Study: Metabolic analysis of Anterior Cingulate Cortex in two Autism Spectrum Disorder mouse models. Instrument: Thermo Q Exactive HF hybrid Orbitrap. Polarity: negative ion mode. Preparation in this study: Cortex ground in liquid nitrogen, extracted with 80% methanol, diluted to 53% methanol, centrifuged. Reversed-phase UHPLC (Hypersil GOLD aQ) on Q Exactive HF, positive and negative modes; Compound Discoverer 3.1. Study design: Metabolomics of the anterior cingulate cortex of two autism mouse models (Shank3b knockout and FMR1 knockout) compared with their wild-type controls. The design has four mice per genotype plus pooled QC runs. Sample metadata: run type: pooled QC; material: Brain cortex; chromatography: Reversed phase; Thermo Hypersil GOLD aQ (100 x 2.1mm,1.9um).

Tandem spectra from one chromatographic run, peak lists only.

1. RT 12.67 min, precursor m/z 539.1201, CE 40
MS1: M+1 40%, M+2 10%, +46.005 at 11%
<pre>
69.9335		92,
88.9698		96,
99.9260		771,
116.9288		191,
126.9304		286,
143.9336		200,
189.0296		103,
539.1202		999
</pre>

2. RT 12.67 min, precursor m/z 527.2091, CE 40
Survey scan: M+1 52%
<pre>
55.2027		154,
66.1627		133,
67.6806		154,
71.5743		143,
90.0556		144,
149.5191		147,
161.5814		152,
455.5397		151,
527.2092		999
</pre>

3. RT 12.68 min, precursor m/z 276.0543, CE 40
<pre>
89.9582		81,
130.0176		773,
131.0139		999,
142.9261		141,
143.9251		83,
144.0331		332,
145.0298		381,
161.9292		74,
183.0174		83,
232.0471		288,
233.0429		102,
243.8547		79,
258.0440		144,
261.8619		139,
276.0555		440
</pre>

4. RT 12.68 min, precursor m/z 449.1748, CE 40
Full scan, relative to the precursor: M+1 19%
<pre>
97.9564		471,
134.8869		420,
142.9258		445,
181.1963		421,
279.2975		460,
302.3036		999,
316.9810		484,
320.9253		471,
331.7142		423
</pre>

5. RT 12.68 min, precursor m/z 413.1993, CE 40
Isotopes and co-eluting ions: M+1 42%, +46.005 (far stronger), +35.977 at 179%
<pre>
79.9786		141,
92.9804		152,
96.9602		236,
99.0515		191,
129.9012		172,
154.9486		424,
168.9639		999,
172.9468		160,
295.7297		210,
302.2774		351
</pre>

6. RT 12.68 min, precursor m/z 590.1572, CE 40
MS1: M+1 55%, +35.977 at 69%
<pre>
107.9261		448,
302.2788		612,
302.3117		507,
307.3810		442,
530.1353		999
</pre>

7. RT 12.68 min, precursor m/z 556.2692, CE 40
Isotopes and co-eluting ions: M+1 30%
<pre>
95.9701		828,
138.8477		877,
196.8463		999,
268.0255		891,
324.9011		904,
375.2982		942
</pre>

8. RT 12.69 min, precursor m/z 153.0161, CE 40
<pre>
62.5595		33,
69.1664		35,
101.1345		38,
133.0098		999,
153.0165		249
</pre>

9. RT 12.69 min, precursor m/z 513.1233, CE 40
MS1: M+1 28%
<pre>
73.0706		63,
99.9262		72,
115.9211		999,
116.9288		242,
237.0493		63,
513.1195		109
</pre>

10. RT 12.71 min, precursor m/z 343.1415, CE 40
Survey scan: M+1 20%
<pre>
73.0710		281,
85.0990		189,
99.9257		303,
140.9307		221,
141.9293		529,
142.9256		999,
177.9039		356,
227.0099		289,
259.2401		204,
302.3041		255,
338.8397		212,
343.1406		856
</pre>

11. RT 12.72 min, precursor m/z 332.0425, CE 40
<pre>
88.0271		205,
97.9299		208,
98.0493		182,
142.9256		999,
288.0362		238,
314.0322		456,
332.0432		574
</pre>

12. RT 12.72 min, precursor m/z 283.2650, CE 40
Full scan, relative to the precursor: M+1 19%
<pre>
239.2037		5,
283.2650		999
</pre>

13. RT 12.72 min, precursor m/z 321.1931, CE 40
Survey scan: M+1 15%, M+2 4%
<pre>
74.9906		39,
76.9704		447,
84.9506		11,
93.0014		23,
94.9812		82,
94.9977		11,
134.9942		37,
136.9733		27,
142.9260		17,
149.0106		16,
150.9895		88,
152.9686		38,
175.0220		13,
253.2168		14,
287.1512		69,
303.1822		410,
305.1611		72,
321.1929		999
</pre>

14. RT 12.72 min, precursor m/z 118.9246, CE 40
<pre>
99.9261		20,
101.9243		34,
101.9311		8,
102.9304		5,
118.9246		999
</pre>

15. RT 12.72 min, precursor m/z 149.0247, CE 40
<pre>
73.0770		999
</pre>

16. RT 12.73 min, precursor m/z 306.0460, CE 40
<pre>
72.0493		63,
101.1405		86,
130.0178		150,
131.0139		282,
165.9134		86,
174.0247		950,
175.0209		780,
244.0299		109,
262.0399		92,
277.9537		80,
288.0352		999,
289.0350		92,
306.0447		349
</pre>

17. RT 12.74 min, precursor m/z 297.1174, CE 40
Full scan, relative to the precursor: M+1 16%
<pre>
101.1332		57,
233.1556		213,
265.8074		54,
297.1171		999
</pre>

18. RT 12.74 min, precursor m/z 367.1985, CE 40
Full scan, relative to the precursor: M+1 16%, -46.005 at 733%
<pre>
53.0156		747,
153.0224		797,
302.2756		999,
344.0603		886
</pre>

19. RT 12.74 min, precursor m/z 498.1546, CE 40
<pre>
101.9259		600,
140.0869		535,
180.9628		558,
247.0927		613,
367.1419		585,
456.1439		999
</pre>

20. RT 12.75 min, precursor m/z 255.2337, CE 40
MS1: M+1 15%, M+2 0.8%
<pre>
63.8078		11,
255.2338		999
</pre>

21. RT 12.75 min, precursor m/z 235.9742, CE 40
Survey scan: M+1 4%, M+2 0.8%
<pre>
59.0140		999,
60.0174		20,
191.9846		72,
208.9511		32,
235.9744		45
</pre>

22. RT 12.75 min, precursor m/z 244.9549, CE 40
<pre>
141.9289		27,
142.9254		999,
143.9258		84,
244.9555		486
</pre>

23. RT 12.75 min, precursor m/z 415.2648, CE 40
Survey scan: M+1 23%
<pre>
120.0127		999,
196.8933		317,
384.7457		384,
386.6736		371,
395.6594		356
</pre>

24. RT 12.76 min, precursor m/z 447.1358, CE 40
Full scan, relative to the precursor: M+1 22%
<pre>
62.0070		80,
78.9594		223,
107.9049		84,
149.0020		99,
179.9959		107,
318.8500		96,
335.2000		110,
447.1351		999
</pre>

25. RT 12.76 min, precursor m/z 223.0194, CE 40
<pre>
89.0028		118,
141.0803		84,
149.1262		89,
202.9837		81,
205.1038		105,
223.0223		999
</pre>

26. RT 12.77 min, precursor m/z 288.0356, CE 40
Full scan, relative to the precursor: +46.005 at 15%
<pre>
119.9396		80,
142.9257		175,
196.8259		99,
288.0356		999
</pre>

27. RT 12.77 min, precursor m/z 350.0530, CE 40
<pre>
63.7644		464,
79.6623		444,
110.1637		427,
189.5346		548,
204.1737		485,
218.0319		999
</pre>

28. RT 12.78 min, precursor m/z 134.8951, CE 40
<pre>
55.9053		5,
99.9261		58,
134.8951		999
</pre>

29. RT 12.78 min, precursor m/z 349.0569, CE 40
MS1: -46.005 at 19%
<pre>
91.9269		869,
142.9266		999,
148.1030		838,
262.0245		874,
268.9933		821,
286.0837		785
</pre>

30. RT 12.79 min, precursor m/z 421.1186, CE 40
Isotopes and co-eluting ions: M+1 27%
<pre>
101.1381		302,
107.9594		288,
136.9541		276,
249.3080		286,
251.9230		293,
395.2380		288,
421.1176		999
</pre>

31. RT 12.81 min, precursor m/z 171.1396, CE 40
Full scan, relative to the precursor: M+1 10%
<pre>
171.0205		14,
171.1052		44,
171.1395		999,
171.1764		14
</pre>

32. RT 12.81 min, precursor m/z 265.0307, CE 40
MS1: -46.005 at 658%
<pre>
78.9593		181,
131.0134		231,
133.0094		999,
142.9248		81,
221.0229		266,
247.0195		58,
265.0320		293
</pre>

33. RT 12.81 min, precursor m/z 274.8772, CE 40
<pre>
57.0080		86,
73.0646		93,
129.0215		212,
130.0176		878,
131.0142		254,
142.9254		999,
143.0380		105,
144.0337		354,
145.0307		126,
231.0511		192,
232.0474		109,
235.0613		94,
242.8522		266,
260.8621		429
</pre>

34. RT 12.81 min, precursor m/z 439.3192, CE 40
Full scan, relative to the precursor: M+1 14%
<pre>
59.0139		999,
99.9262		637,
149.1266		467,
243.2616		549
</pre>

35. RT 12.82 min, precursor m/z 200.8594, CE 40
<pre>
59.0140		27,
99.9262		999,
100.9263		40,
200.8598		683
</pre>

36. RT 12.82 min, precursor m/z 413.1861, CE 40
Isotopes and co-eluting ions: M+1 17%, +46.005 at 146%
<pre>
68.9725		87,
154.9474		127,
160.1913		103,
168.9638		999,
285.9967		95
</pre>

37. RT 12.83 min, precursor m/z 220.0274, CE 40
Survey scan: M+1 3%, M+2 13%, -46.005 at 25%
<pre>
53.9986		12,
55.0066		14,
80.9872		13,
87.0067		16,
88.0061		47,
89.0026		89,
117.9286		28,
118.9255		17,
143.9254		39,
176.0205		19,
177.0180		15,
202.0171		21,
202.8499		14,
220.0273		999
</pre>

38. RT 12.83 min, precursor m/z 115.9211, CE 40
<pre>
99.9261		396,
100.9263		13,
115.9211		999
</pre>

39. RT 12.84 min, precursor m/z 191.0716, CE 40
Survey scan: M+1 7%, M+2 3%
<pre>
59.0141		999,
101.0137		105,
148.9393		329,
159.0450		368
</pre>

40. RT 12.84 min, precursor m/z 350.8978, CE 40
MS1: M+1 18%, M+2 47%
<pre>
86.0209		54,
157.1380		55,
207.8586		52,
219.0280		116,
270.9297		64,
306.9078		999
</pre>

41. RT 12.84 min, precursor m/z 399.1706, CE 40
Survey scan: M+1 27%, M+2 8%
<pre>
154.9479		999,
154.9787		20,
172.9573		96,
302.2977		23,
381.1606		47,
383.1381		20,
399.1731		92
</pre>

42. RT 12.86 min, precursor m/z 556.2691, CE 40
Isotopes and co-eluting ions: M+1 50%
<pre>
114.1766		999,
114.6921		815,
350.7686		863
</pre>

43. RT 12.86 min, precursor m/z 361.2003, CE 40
<pre>
60.9656		333,
141.9830		453,
160.0166		364,
231.9878		387,
302.2862		999,
351.9650		396
</pre>

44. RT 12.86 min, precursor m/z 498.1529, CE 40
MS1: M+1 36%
<pre>
51.5700		579,
52.3020		439,
53.1031		486,
53.3322		545,
90.2126		518,
106.3131		487,
108.8364		460,
114.1739		468,
119.5988		537,
134.3661		540,
136.4069		474,
143.0228		476,
207.0819		532,
424.5330		557,
456.1425		999
</pre>

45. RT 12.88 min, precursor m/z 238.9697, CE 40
<pre>
59.0141		999,
80.9589		72,
116.9292		231,
223.0286		123
</pre>

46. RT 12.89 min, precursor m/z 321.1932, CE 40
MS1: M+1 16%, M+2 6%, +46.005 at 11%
<pre>
74.9910		32,
76.9703		472,
93.0016		13,
94.9809		86,
134.9946		47,
136.9737		29,
142.9255		17,
149.0103		11,
150.9893		86,
152.9685		41,
287.1513		67,
302.3042		13,
303.0499		12,
303.1824		453,
303.2232		15,
304.1838		22,
305.1616		77,
321.1931		999
</pre>

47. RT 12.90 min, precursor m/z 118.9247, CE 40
<pre>
51.9213		5,
63.9758		5,
99.9259		17,
101.9244		40,
102.9306		5,
118.9246		999
</pre>

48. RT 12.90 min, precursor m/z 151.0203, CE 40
<pre>
67.0883		52,
118.8997		93,
131.0143		999,
132.0135		264,
136.0173		178
</pre>

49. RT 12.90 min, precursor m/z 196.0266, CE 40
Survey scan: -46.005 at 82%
<pre>
65.0018		307,
132.0134		999,
133.0095		638,
176.0202		981,
177.0177		449,
178.0168		400
</pre>

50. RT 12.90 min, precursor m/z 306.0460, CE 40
<pre>
130.0179		234,
131.0142		299,
174.0244		965,
175.0211		868,
176.0199		65,
244.0275		210,
249.9289		73,
262.0399		161,
288.0349		999,
289.0336		83,
302.2968		99,
306.0455		181
</pre>

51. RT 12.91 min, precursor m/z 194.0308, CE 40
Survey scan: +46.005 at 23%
<pre>
52.9702		509,
59.0141		729,
120.1245		577,
130.0179		999
</pre>

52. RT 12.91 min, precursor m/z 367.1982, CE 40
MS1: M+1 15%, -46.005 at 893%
<pre>
73.0742		333,
101.1379		372,
142.9253		497,
302.2829		999
</pre>

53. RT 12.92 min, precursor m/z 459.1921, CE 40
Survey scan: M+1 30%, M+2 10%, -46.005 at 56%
<pre>
79.0983		292,
154.9480		999,
188.9068		312
</pre>

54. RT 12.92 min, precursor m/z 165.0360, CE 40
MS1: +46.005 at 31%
<pre>
101.1317		228,
118.9256		250,
145.0297		999,
149.0103		393
</pre>

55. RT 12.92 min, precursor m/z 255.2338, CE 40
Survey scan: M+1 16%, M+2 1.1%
<pre>
63.8078		10,
255.2337		999
</pre>

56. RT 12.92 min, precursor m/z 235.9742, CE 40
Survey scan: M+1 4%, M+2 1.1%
<pre>
59.0140		999,
191.9844		90,
208.9507		24,
235.9745		42
</pre>

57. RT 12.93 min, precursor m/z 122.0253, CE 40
<pre>
66.0350		405,
94.0301		999,
122.0252		886
</pre>

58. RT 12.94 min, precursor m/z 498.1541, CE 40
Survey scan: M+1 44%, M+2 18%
<pre>
72.9273		281,
97.8923		332,
129.9089		328,
214.9686		282,
227.9333		356,
308.2752		294,
456.1411		999,
478.3036		316
</pre>

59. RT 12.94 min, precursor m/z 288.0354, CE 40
<pre>
64.9913		70,
66.8486		65,
73.5861		68,
105.3831		80,
110.5196		69,
142.9250		133,
154.2567		73,
156.2304		79,
288.0357		999
</pre>

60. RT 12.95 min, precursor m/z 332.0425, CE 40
<pre>
142.9253		999,
288.0373		305,
302.2977		423,
314.0321		531,
332.0422		739
</pre>

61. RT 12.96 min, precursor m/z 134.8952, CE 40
<pre>
99.9262		49,
134.8951		999
</pre>

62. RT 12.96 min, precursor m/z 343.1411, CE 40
<pre>
85.8987		174,
99.9265		304,
115.9206		280,
141.9292		622,
142.9257		777,
172.9497		187,
173.9455		249,
176.8953		259,
177.9038		388,
263.0733		181,
343.1395		999
</pre>

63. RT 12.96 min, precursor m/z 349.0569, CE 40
<pre>
62.1356		253,
66.2791		272,
73.6630		247,
84.6292		304,
123.5731		264,
144.3217		311,
184.7670		269,
218.0320		463,
219.0291		294,
280.5747		280,
304.9115		999
</pre>

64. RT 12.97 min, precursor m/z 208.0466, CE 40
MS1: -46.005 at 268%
<pre>
50.8393		199,
59.0141		956,
78.5392		209,
86.1383		224,
136.7359		235,
178.9118		999
</pre>

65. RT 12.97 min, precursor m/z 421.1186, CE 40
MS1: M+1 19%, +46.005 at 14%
<pre>
79.8896		260,
259.0048		287,
364.8366		282,
421.1187		999
</pre>

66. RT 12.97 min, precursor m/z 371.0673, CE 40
<pre>
51.0083		79,
59.0140		126,
89.0429		336,
149.0103		464,
223.0287		999
</pre>

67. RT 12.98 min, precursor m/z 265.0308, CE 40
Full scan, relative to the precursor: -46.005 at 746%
<pre>
129.9091		37,
131.0141		228,
133.0095		999,
142.9255		54,
221.0236		235,
241.7383		40,
247.0208		82,
265.0315		332
</pre>

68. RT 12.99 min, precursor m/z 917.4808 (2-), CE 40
<pre>
166.5469		315,
178.7677		361,
179.8421		341,
290.0891		517,
301.0255		371,
414.6269		377,
441.0614		339,
769.2112		374,
917.4826		999
</pre>

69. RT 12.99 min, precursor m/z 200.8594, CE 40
<pre>
59.0140		26,
99.9262		999,
100.9260		34,
200.8598		656
</pre>

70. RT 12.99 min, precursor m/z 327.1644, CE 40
<pre>
151.0591		113,
181.2328		110,
199.0079		354,
302.3002		329,
327.1642		999
</pre>

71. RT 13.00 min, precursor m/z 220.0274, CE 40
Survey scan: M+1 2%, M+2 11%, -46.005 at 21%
<pre>
73.9127		11,
86.0106		12,
87.0066		19,
88.0060		46,
89.0027		75,
117.9288		23,
142.9238		13,
143.9250		30,
176.0200		21,
202.0182		12,
202.8522		20,
220.0273		999
</pre>

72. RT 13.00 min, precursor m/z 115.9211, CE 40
<pre>
99.9261		407,
100.9263		12,
115.9210		999
</pre>

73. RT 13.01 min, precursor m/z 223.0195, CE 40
<pre>
52.0583		85,
88.9955		88,
89.0025		162,
100.8852		103,
159.8448		85,
179.0125		138,
223.0224		999
</pre>

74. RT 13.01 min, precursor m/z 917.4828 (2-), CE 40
<pre>
166.6465		329,
290.0904		393,
477.1915		329,
670.1769		384,
917.4814		999,
1190.6399		376
</pre>
